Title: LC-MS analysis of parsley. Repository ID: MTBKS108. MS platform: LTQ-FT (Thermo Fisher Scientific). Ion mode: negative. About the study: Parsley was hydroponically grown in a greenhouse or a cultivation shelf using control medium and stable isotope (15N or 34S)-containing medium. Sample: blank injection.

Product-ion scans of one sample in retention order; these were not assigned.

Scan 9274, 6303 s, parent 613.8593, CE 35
• 567.3851 → 999;
• 594.1193 → 151

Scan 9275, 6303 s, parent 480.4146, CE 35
• 465.5366 → 999;
• 395.3074 → 950;
• 436.3210 → 547;
• 453.2950 → 504;
• 460.9907 → 492;
• 438.1753 → 376;
• 464.2842 → 317;
• 169.0897 → 230;
• 475.5418 → 209

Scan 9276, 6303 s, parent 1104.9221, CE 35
• 901.5625 → 999;
• 946.1244 → 730;
• 1030.8914 → 672;
• 959.1969 → 521;
• 612.0482 → 429;
• 1086.8777 → 362;
• 1024.6158 → 294;
• 773.5135 → 280;
• 896.6862 → 266;
• 1058.8527 → 251;
• 1077.7511 → 197;
• 957.9946 → 184;
• 1029.8435 → 129;
• 1081.3435 → 129

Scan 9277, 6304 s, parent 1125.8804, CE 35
• 889.2363 → 999;
• 1051.7167 → 723;
• 607.9390 → 697;
• 989.1154 → 694;
• 979.4894 → 507;
• 794.2263 → 391;
• 1013.9116 → 367

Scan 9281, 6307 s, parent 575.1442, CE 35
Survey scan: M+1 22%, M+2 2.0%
• 531.1192 → 999;
• 532.0855 → 309;
• 501.1456 → 145;
• 502.1484 → 63;
• 519.1216 → 43;
• 429.2044 → 33

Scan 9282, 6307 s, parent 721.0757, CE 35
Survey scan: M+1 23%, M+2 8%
• 647.1120 → 999;
• 676.9500 → 969;
• 575.0660 → 621;
• 676.1819 → 197;
• 646.1372 → 123;
• 603.1443 → 94;
• 531.0873 → 73

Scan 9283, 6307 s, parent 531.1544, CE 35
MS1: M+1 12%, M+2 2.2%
• 501.0917 → 999;
• 457.2078 → 406;
• 519.0931 → 313;
• 475.0865 → 139;
• 486.9620 → 95

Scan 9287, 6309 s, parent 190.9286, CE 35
• 146.9822 → 999

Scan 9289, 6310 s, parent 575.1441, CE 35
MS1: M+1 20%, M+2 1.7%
• 531.0312 → 999;
• 501.1926 → 160;
• 429.2972 → 115;
• 519.1214 → 54;
• 457.3130 → 32

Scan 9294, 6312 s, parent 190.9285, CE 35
• 146.9151 → 999

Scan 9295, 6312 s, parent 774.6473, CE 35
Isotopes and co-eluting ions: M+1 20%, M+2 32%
• 628.5690 → 999;
• 482.7185 → 363;
• 627.8411 → 204;
• 336.7966 → 107;
• 630.5535 → 54;
• 482.0297 → 49;
• 684.4660 → 46;
• 730.1227 → 41;
• 728.3883 → 33

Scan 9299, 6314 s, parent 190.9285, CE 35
• 146.8445 → 999

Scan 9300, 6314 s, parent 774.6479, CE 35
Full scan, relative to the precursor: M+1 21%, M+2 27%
• 628.4407 → 999;
• 482.5643 → 425;
• 336.8206 → 125;
• 730.1314 → 54;
• 684.6566 → 40;
• 630.4732 → 32

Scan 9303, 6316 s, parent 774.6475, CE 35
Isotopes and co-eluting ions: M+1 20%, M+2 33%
• 628.6329 → 999;
• 628.0283 → 434;
• 336.8399 → 161;
• 684.3004 → 91;
• 481.8931 → 59;
• 729.9603 → 54;
• 756.2174 → 36;
• 554.8693 → 34;
• 630.5460 → 33

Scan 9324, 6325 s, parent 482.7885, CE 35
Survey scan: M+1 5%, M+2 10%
• 440.7414 → 999;
• 474.4100 → 912;
• 439.6652 → 809;
• 465.8960 → 725;
• 466.9336 → 460;
• 478.9846 → 417;
• 396.2260 → 391;
• 464.9931 → 382;
• 461.6828 → 349;
• 231.2575 → 319;
• 451.8698 → 284;
• 428.0659 → 219;
• 362.2986 → 200;
• 424.6864 → 186
